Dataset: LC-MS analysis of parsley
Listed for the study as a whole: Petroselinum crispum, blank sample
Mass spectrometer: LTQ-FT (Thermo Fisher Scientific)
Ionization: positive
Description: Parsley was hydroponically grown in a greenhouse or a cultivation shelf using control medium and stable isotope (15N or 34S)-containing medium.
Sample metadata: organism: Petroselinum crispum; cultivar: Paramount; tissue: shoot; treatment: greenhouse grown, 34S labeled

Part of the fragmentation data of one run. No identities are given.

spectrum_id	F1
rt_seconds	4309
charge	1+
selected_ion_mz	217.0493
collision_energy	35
M/Z | RelativeIntensity [%]
---: | ---:
203.075 | 96.1
202.067 | 100.0
190.097 | 5.6
188.987 | 3.1
174.066 | 13.9
173.003 | 13.7
162.113 | 1.2
160.952 | 1.8
146.074 | 1.3
144.950 | 1.7
143.101 | 1.1
118.050 | 1.0
117.030 | 1.8
115.975 | 1.2
//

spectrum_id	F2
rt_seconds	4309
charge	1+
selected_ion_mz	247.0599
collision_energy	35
M/Z | RelativeIntensity [%]
---: | ---:
233.016 | 100.0
231.978 | 36.0
218.079 | 3.1
217.020 | 1.2
//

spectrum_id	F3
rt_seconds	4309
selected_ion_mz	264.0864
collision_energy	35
M/Z | RelativeIntensity [%]
---: | ---:
261.211 | 9.6
253.003 | 25.5
249.010 | 18.7
246.133 | 100.0
245.089 | 13.1
244.104 | 41.4
243.220 | 10.9
236.172 | 34.5
235.145 | 20.9
233.906 | 11.1
228.178 | 10.9
222.227 | 6.7
220.170 | 18.8
218.142 | 14.6
216.117 | 20.8
215.120 | 9.6
209.147 | 10.6
208.140 | 29.5
206.264 | 22.6
205.118 | 50.2
202.198 | 15.0
196.161 | 9.6
194.069 | 10.1
190.946 | 10.6
189.174 | 8.5
187.955 | 8.1
178.217 | 16.5
175.982 | 10.1
153.933 | 7.5
132.857 | 12.1
123.043 | 56.0
120.138 | 24.2
108.856 | 14.6
106.101 | 8.6
95.042 | 9.4
93.109 | 7.6
//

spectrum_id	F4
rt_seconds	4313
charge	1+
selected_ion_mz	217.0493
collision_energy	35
M/Z | RelativeIntensity [%]
---: | ---:
202.973 | 97.5
202.000 | 100.0
190.094 | 3.8
189.001 | 2.9
174.092 | 13.3
173.011 | 14.5
162.073 | 1.8
161.059 | 1.4
146.063 | 1.7
144.984 | 1.2
143.114 | 1.2
118.050 | 1.4
117.001 | 1.9
115.006 | 1.3
//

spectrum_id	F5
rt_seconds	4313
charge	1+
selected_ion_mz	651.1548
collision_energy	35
M/Z | RelativeIntensity [%]
---: | ---:
633.390 | 1.8
632.679 | 1.8
565.088 | 6.0
519.115 | 64.5
475.060 | 2.7
433.023 | 4.7
403.180 | 2.6
271.041 | 100.0
//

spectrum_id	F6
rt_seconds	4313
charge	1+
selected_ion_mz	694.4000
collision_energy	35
M/Z | RelativeIntensity [%]
---: | ---:
677.066 | 42.5
676.237 | 100.0
675.165 | 9.6
674.160 | 7.8
672.961 | 12.4
666.508 | 23.4
659.598 | 32.4
636.398 | 9.9
635.607 | 7.2
619.959 | 11.4
613.579 | 11.5
612.349 | 27.4
578.219 | 10.2
577.221 | 12.1
576.393 | 15.8
532.412 | 11.6
524.048 | 7.8
514.210 | 15.7
506.468 | 16.0
503.291 | 11.4
497.271 | 19.8
496.118 | 14.3
482.421 | 13.8
465.114 | 8.9
454.481 | 21.4
453.407 | 21.6
435.854 | 42.1
378.358 | 12.6
353.087 | 64.9
351.333 | 8.5
320.876 | 8.4
267.212 | 7.7
261.217 | 24.9
248.863 | 13.6
246.111 | 10.8
233.041 | 33.0
//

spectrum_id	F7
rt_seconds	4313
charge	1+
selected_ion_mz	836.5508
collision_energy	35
M/Z | RelativeIntensity [%]
---: | ---:
820.403 | 4.3
808.652 | 2.6
803.357 | 22.5
785.543 | 1.9
778.253 | 2.6
766.858 | 2.7
750.280 | 1.4
734.040 | 1.7
718.013 | 5.0
691.283 | 1.5
676.552 | 1.8
671.214 | 2.1
636.581 | 1.8
622.337 | 1.9
593.523 | 2.1
577.664 | 8.1
576.586 | 1.9
575.517 | 72.4
573.432 | 2.1
565.367 | 29.7
563.388 | 1.3
541.200 | 60.1
539.513 | 1.2
514.267 | 1.4
467.292 | 3.2
465.716 | 1.3
441.329 | 2.0
437.167 | 1.5
355.207 | 1.5
337.310 | 25.6
331.072 | 4.0
313.352 | 100.0
310.262 | 1.3
275.238 | 1.4
257.241 | 1.5
//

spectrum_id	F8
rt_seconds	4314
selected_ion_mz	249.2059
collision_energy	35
M/Z | RelativeIntensity [%]
---: | ---:
234.103 | 100.0
233.028 | 6.7
231.140 | 6.8
228.222 | 1.0
219.067 | 3.8
193.092 | 1.1
175.046 | 2.2
173.135 | 13.9
116.904 | 3.7
114.887 | 7.3
100.991 | 1.1
//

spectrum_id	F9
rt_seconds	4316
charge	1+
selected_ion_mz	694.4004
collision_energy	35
M/Z | RelativeIntensity [%]
---: | ---:
676.632 | 89.7
675.699 | 31.7
659.265 | 100.0
657.406 | 8.4
652.841 | 14.0
635.577 | 7.1
632.921 | 8.9
614.710 | 16.3
613.144 | 8.4
607.372 | 11.1
604.694 | 8.3
579.373 | 14.1
576.455 | 8.9
560.470 | 7.6
547.174 | 8.5
537.172 | 15.9
526.364 | 7.6
523.554 | 7.4
520.248 | 23.9
514.863 | 34.8
513.294 | 10.6
497.266 | 94.7
482.208 | 13.2
481.278 | 64.0
454.361 | 8.4
453.141 | 67.5
449.411 | 20.7
433.026 | 7.6
423.018 | 8.9
364.302 | 7.1
353.266 | 90.7
335.331 | 15.0
319.282 | 20.1
317.131 | 8.7
273.224 | 12.9
265.087 | 12.0
//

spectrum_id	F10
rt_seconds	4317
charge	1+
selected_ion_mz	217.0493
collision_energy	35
M/Z | RelativeIntensity [%]
---: | ---:
203.029 | 42.9
202.042 | 100.0
190.098 | 1.3
189.021 | 2.7
174.000 | 5.0
173.074 | 13.0
161.002 | 1.5
145.108 | 1.4
116.995 | 1.6
//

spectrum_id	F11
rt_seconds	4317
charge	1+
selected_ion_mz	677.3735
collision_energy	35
M/Z | RelativeIntensity [%]
---: | ---:
659.406 | 100.0
658.756 | 9.0
641.315 | 10.5
639.418 | 22.5
636.000 | 5.6
631.643 | 16.7
619.638 | 15.3
617.519 | 16.7
613.046 | 13.0
604.931 | 9.8
603.597 | 7.0
602.584 | 14.5
594.563 | 28.8
589.587 | 13.3
571.711 | 13.0
547.500 | 12.0
545.662 | 5.8
539.406 | 9.1
534.144 | 12.5
515.365 | 36.0
505.775 | 13.7
475.121 | 21.1
471.189 | 15.8
461.277 | 17.2
455.132 | 4.4
452.425 | 8.4
449.322 | 10.5
424.137 | 15.4
422.887 | 34.1
352.317 | 10.5
331.361 | 11.9
316.968 | 12.3
282.289 | 9.1
274.877 | 7.7
246.156 | 34.2
//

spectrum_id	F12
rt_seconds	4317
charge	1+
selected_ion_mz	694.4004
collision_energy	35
M/Z | RelativeIntensity [%]
---: | ---:
677.212 | 34.9
663.292 | 13.1
648.044 | 5.2
637.492 | 4.6
635.268 | 6.2
621.590 | 14.5
607.203 | 3.6
599.393 | 7.1
597.557 | 100.0
594.538 | 4.0
593.476 | 8.3
579.331 | 4.2
554.158 | 3.2
551.132 | 6.8
539.375 | 3.6
533.225 | 10.0
532.500 | 7.0
523.450 | 3.6
521.476 | 4.2
515.901 | 3.6
497.532 | 5.0
487.730 | 8.5
479.385 | 12.1
471.171 | 3.6
455.708 | 4.1
449.205 | 4.0
421.430 | 4.6
417.034 | 5.4
407.247 | 4.4
401.131 | 11.8
350.022 | 3.8
347.426 | 3.2
315.342 | 3.2
309.152 | 7.5
301.352 | 8.0
283.178 | 10.8
//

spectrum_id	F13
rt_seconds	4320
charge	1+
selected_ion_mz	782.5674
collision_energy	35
M/Z | RelativeIntensity [%]
---: | ---:
749.240 | 4.1
721.562 | 2.3
719.220 | 2.3
689.687 | 4.8
685.549 | 2.0
677.793 | 3.4
669.931 | 3.0
662.476 | 3.9
650.160 | 2.3
627.262 | 11.7
620.398 | 3.0
598.495 | 3.9
552.146 | 2.7
520.354 | 100.0
502.418 | 79.4
443.386 | 5.2
402.210 | 7.0
381.214 | 4.3
//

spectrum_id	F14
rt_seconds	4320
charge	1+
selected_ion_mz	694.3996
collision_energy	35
M/Z | RelativeIntensity [%]
---: | ---:
677.004 | 23.8
676.248 | 26.9
675.308 | 14.1
665.375 | 3.9
664.269 | 8.6
659.194 | 49.8
656.985 | 5.5
630.064 | 5.7
621.507 | 4.4
607.266 | 3.5
595.239 | 7.9
562.488 | 5.7
559.313 | 5.3
557.371 | 4.1
532.603 | 4.7
515.436 | 3.3
514.805 | 13.7
514.153 | 7.9
513.359 | 6.4
501.049 | 3.4
497.406 | 100.0
485.355 | 3.0
481.358 | 29.4
479.506 | 8.3
475.040 | 4.1
454.498 | 6.7
453.237 | 36.6
449.318 | 2.9
443.281 | 5.4
373.111 | 3.7
353.266 | 81.2
335.020 | 7.7
309.215 | 2.8
272.089 | 4.7
271.111 | 4.2
261.235 | 14.9
//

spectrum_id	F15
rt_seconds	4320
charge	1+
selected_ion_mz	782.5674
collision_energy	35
M/Z | RelativeIntensity [%]
---: | ---:
765.179 | 3.0
763.603 | 2.4
739.574 | 8.2
697.697 | 7.1
697.012 | 9.4
694.629 | 7.0
691.827 | 6.5
653.573 | 2.7
651.131 | 37.2
627.227 | 4.1
607.634 | 8.1
602.692 | 5.7
591.272 | 6.0
586.463 | 3.2
565.146 | 2.2
551.149 | 6.7
521.489 | 22.4
520.339 | 53.0
519.264 | 15.9
503.686 | 19.0
502.945 | 8.4
502.329 | 100.0
495.228 | 3.5
448.980 | 2.5
443.391 | 4.6
423.053 | 2.7
403.249 | 91.1
401.048 | 2.5
282.966 | 9.7
//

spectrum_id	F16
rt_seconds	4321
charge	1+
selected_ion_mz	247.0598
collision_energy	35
M/Z | RelativeIntensity [%]
---: | ---:
231.963 | 100.0
217.063 | 3.0
//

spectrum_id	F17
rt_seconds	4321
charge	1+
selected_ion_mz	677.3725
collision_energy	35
M/Z | RelativeIntensity [%]
---: | ---:
659.445 | 100.0
658.238 | 6.9
654.865 | 20.4
649.478 | 15.5
645.612 | 8.6
641.936 | 13.5
641.230 | 30.0
632.963 | 30.3
623.493 | 16.1
617.491 | 10.3
609.644 | 9.5
601.374 | 26.3
573.468 | 17.1
571.698 | 12.9
545.280 | 16.3
543.342 | 34.0
541.789 | 22.9
533.538 | 43.4
529.579 | 20.6
513.396 | 12.9
495.422 | 21.2
486.328 | 8.6
479.021 | 12.0
461.278 | 32.0
454.300 | 17.7
438.189 | 18.1
431.284 | 14.6
424.185 | 17.1
423.423 | 8.6
422.697 | 21.5
387.164 | 17.2
369.291 | 14.6
334.699 | 7.7
289.038 | 19.4
277.296 | 19.5
//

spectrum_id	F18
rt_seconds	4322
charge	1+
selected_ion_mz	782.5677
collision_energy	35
M/Z | RelativeIntensity [%]
---: | ---:
748.263 | 5.5
746.015 | 5.3
728.087 | 4.8
718.006 | 4.3
693.267 | 3.6
691.982 | 4.5
599.536 | 15.7
571.380 | 6.2
549.149 | 3.4
535.185 | 5.0
520.252 | 22.0
502.370 | 100.0
433.396 | 3.6
401.306 | 4.2
379.336 | 2.6
370.334 | 3.5
362.269 | 2.2
317.386 | 2.4
254.759 | 3.1
//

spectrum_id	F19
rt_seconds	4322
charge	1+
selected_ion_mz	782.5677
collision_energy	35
M/Z | RelativeIntensity [%]
---: | ---:
765.218 | 12.2
747.481 | 3.6
739.036 | 6.3
737.710 | 7.3
723.425 | 3.0
697.223 | 3.2
690.290 | 5.3
670.730 | 2.3
651.133 | 39.5
647.907 | 2.3
633.193 | 16.5
621.272 | 5.9
615.504 | 8.0
607.083 | 14.8
600.529 | 1.9
521.627 | 25.8
520.480 | 27.4
519.772 | 3.6
519.130 | 8.0
503.324 | 43.8
502.309 | 43.4
495.377 | 2.5
489.310 | 6.5
436.710 | 3.9
409.131 | 9.3
403.305 | 100.0
401.320 | 4.4
375.260 | 4.8
283.229 | 7.4
271.292 | 2.9
//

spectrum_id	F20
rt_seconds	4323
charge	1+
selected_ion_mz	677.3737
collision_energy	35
M/Z | RelativeIntensity [%]
---: | ---:
662.296 | 22.3
659.404 | 91.8
658.692 | 85.9
650.736 | 19.8
632.513 | 18.3
619.801 | 40.6
617.956 | 30.0
617.102 | 54.4
603.649 | 49.7
586.587 | 35.2
569.461 | 72.5
548.448 | 100.0
545.321 | 28.7
539.403 | 19.9
537.569 | 21.4
535.165 | 37.9
531.663 | 16.8
526.396 | 27.0
515.504 | 29.0
501.487 | 43.6
497.557 | 48.2
465.423 | 22.9
464.163 | 29.3
424.169 | 91.9
423.059 | 33.6
413.288 | 24.4
411.419 | 22.9
386.893 | 16.7
371.320 | 30.5
367.223 | 26.1
331.082 | 86.4
322.298 | 64.5
315.348 | 31.7
313.207 | 39.6
310.346 | 20.9
264.238 | 30.5
//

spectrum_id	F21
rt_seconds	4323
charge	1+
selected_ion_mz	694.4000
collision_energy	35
M/Z | RelativeIntensity [%]
---: | ---:
678.076 | 9.2
677.334 | 71.9
651.644 | 16.2
649.519 | 28.0
637.356 | 33.9
619.250 | 14.9
605.728 | 17.3
597.548 | 100.0
586.413 | 10.8
578.362 | 11.9
569.121 | 13.3
563.410 | 28.9
554.741 | 10.8
543.211 | 14.1
533.317 | 20.9
520.637 | 17.7
484.447 | 14.0
482.425 | 36.6
473.184 | 13.3
466.285 | 9.4
455.396 | 42.1
449.019 | 13.3
445.050 | 8.1
428.265 | 16.1
427.388 | 8.1
425.519 | 16.7
410.367 | 13.5
379.994 | 15.5
373.276 | 11.5
365.217 | 24.0
336.268 | 46.4
315.390 | 20.9
309.832 | 8.6
301.323 | 12.8
273.212 | 10.1
224.808 | 10.1
//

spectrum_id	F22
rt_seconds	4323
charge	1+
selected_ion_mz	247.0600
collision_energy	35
M/Z | RelativeIntensity [%]
---: | ---:
232.013 | 100.0
217.088 | 2.7
//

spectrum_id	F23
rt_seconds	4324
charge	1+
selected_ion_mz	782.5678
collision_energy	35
M/Z | RelativeIntensity [%]
---: | ---:
779.087 | 3.6
763.483 | 4.0
731.460 | 7.2
683.545 | 5.5
672.695 | 2.7
669.513 | 6.5
655.258 | 3.8
620.446 | 6.3
616.152 | 3.4
611.204 | 4.7
600.068 | 4.5
599.305 | 11.5
584.467 | 2.9
545.588 | 5.6
520.438 | 66.7
502.423 | 100.0
372.149 | 2.3
353.156 | 3.6
319.020 | 2.0
307.669 | 7.0
307.061 | 7.9
227.145 | 3.4
//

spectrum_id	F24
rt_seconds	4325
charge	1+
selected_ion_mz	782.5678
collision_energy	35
M/Z | RelativeIntensity [%]
---: | ---:
751.485 | 1.5
740.966 | 2.6
725.495 | 1.6
724.245 | 1.8
709.199 | 3.4
697.112 | 4.6
675.963 | 2.9
651.528 | 13.7
650.922 | 15.5
633.167 | 4.3
623.216 | 2.1
611.446 | 2.4
607.033 | 7.8
600.769 | 1.7
599.112 | 3.0
565.196 | 5.7
521.984 | 1.6
521.378 | 7.6
520.195 | 23.8
518.999 | 5.8
503.427 | 10.7
502.445 | 30.3
485.341 | 2.6
459.356 | 1.3
449.280 | 2.3
443.120 | 1.7
437.083 | 1.8
403.271 | 100.0
381.981 | 1.5
284.063 | 4.1
283.252 | 5.7
272.752 | 1.3
271.079 | 5.2
255.137 | 3.0
245.202 | 1.3
241.023 | 1.7
//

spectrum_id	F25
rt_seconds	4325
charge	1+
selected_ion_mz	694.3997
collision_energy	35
M/Z | RelativeIntensity [%]
---: | ---:
677.397 | 99.2
659.525 | 34.0
645.821 | 18.8
640.476 | 26.1
635.595 | 35.3
621.306 | 14.9
597.550 | 100.0
594.993 | 33.6
577.870 | 58.6
577.235 | 17.9
564.944 | 21.7
563.465 | 29.4
505.126 | 18.5
498.510 | 11.9
493.403 | 25.4
482.435 | 23.8
476.973 | 11.9
475.401 | 24.7
469.132 | 22.8
467.510 | 44.9
455.329 | 26.8
454.275 | 12.9
449.447 | 11.9
445.257 | 32.8
431.085 | 13.9
414.387 | 11.9
396.430 | 21.5
387.265 | 22.5
385.472 | 15.9
383.315 | 17.0
370.729 | 27.9
351.244 | 16.2
349.346 | 27.5
329.126 | 18.8
314.868 | 28.8
250.961 | 16.8
//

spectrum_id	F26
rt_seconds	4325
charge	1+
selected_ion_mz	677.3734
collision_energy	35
M/Z | RelativeIntensity [%]
---: | ---:
661.626 | 50.1
660.477 | 100.0
651.451 | 21.5
642.301 | 33.2
635.207 | 23.4
631.660 | 50.7
619.463 | 19.5
605.724 | 58.5
599.743 | 15.6
594.598 | 21.5
571.217 | 39.0
563.685 | 27.4
508.377 | 25.4
465.388 | 78.5
462.875 | 19.5
461.936 | 52.8
449.348 | 27.4
437.045 | 17.5
426.730 | 35.2
425.163 | 25.3
325.354 | 35.2
271.876 | 34.5
270.806 | 37.7
229.271 | 29.3
221.065 | 17.7
//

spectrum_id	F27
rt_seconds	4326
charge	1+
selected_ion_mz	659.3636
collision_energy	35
M/Z | RelativeIntensity [%]
---: | ---:
641.098 | 9.4
497.379 | 37.0
479.389 | 100.0
461.318 | 67.2
443.362 | 92.4
431.443 | 7.7
425.359 | 12.2
419.359 | 21.9
415.450 | 6.4
405.297 | 14.1
389.317 | 6.1
387.288 | 14.4
377.421 | 31.8
369.284 | 36.2
353.336 | 6.4
351.394 | 35.0
345.383 | 12.4
341.378 | 8.5
339.221 | 5.4
335.343 | 65.6
333.296 | 15.8
331.254 | 5.5
327.304 | 10.2
323.353 | 9.7
317.309 | 8.5
315.249 | 9.1
309.211 | 6.6
305.193 | 5.0
303.241 | 13.4
291.322 | 5.0
283.297 | 4.8
277.316 | 5.8
275.207 | 5.6
273.254 | 7.4
261.156 | 16.9
243.225 | 7.7
//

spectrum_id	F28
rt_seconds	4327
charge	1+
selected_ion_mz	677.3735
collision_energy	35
M/Z | RelativeIntensity [%]
---: | ---:
663.898 | 30.2
661.365 | 36.7
660.510 | 100.0
646.208 | 7.8
642.445 | 24.7
632.897 | 19.9
622.969 | 12.8
621.881 | 12.4
619.324 | 23.7
593.795 | 17.7
590.684 | 15.7
574.464 | 18.4
562.933 | 21.6
548.274 | 41.1
533.545 | 14.4
530.324 | 24.9
516.492 | 54.8
485.316 | 12.9
465.435 | 10.8
461.519 | 28.5
443.717 | 24.7
441.444 | 8.9
432.019 | 11.8
400.268 | 24.4
353.269 | 11.8
313.011 | 9.8
286.732 | 16.8
//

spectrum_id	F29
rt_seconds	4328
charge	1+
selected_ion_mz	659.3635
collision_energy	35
M/Z | RelativeIntensity [%]
---: | ---:
641.298 | 10.7
497.231 | 28.4
479.232 | 85.1
461.384 | 52.1
443.326 | 100.0
431.310 | 8.7
425.290 | 17.2
419.395 | 18.2
415.323 | 7.0
405.304 | 10.4
401.309 | 7.5
389.394 | 5.7
387.296 | 16.5
377.315 | 26.6
369.341 | 30.3
365.298 | 6.8
363.328 | 8.7
357.251 | 5.0
353.326 | 5.7
351.316 | 29.4
345.388 | 10.9
341.408 | 7.3
335.311 | 67.0
333.378 | 8.8
327.292 | 13.2
323.203 | 5.4
317.320 | 7.6
315.336 | 7.9
303.225 | 13.1
291.212 | 5.0
271.253 | 6.9
267.235 | 5.6
261.162 | 12.9
243.166 | 11.0
241.268 | 5.1
209.202 | 5.2
//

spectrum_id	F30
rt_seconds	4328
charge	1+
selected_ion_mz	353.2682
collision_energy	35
M/Z | RelativeIntensity [%]
---: | ---:
335.313 | 40.6
317.349 | 5.7
297.161 | 1.7
279.264 | 9.9
263.274 | 3.3
261.191 | 100.0
243.187 | 29.2
233.207 | 1.1
217.107 | 1.1
201.117 | 1.5
191.094 | 1.6
187.120 | 3.1
179.122 | 1.4
177.112 | 3.7
175.145 | 1.4
173.132 | 3.7
165.012 | 1.0
163.181 | 4.8
161.026 | 3.6
159.072 | 3.0
151.183 | 2.0
149.104 | 3.9
147.074 | 1.7
145.152 | 1.9
137.092 | 2.4
135.055 | 2.7
130.966 | 1.4
123.077 | 3.2
121.046 | 1.9
108.953 | 1.8
//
